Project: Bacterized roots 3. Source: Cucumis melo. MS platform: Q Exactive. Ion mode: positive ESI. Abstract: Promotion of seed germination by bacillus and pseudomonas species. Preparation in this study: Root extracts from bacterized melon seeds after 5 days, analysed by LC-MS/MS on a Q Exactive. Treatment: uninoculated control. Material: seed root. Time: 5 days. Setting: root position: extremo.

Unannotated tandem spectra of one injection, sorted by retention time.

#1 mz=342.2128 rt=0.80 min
89.0598 16
117.0914 4
135.1017 100
342.2126 16

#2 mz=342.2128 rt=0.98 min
89.0598 16
117.0909 7
135.1016 100
342.2125 21

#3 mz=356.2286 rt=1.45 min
117.0910 15
131.1067 16
149.1174 100
356.2281 14

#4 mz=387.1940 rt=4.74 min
83.0493 16
101.0598 6
175.0156 73
227.0471 5
231.0783 10
275.0679 18
331.1306 100
387.1935 13

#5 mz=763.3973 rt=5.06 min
283.1180 3
329.1196 9
331.1352 14
333.1514 100
335.1671 54
763.3966 9

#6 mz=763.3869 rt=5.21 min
137.0596 3
278.1829 3
329.1216 5
331.1348 17
333.1512 100
335.1667 54
590.4484 7

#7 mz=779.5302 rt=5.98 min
81.0700 4
86.0967 12
112.9995 4
124.9997 4
159.1170 3
184.0734 100
185.0770 15
187.0375 4
245.7330 3
303.2677 5
331.2631 24
387.2902 13
667.5270 17

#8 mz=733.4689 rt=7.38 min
81.0701 21
95.0860 5
109.1015 5
134.9818 74
169.0260 5
202.1183 4
210.9473 4
214.8121 4
223.0339 4
368.7854 6
388.8622 4
453.2350 5
465.6818 5
576.5048 32
599.5015 7
621.4858 100
733.4772 36

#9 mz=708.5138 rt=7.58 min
134.9819 8
327.0777 14
383.1411 34
439.2035 55
495.2660 100
551.3286 55
596.4730 12
607.3915 63
663.4545 45
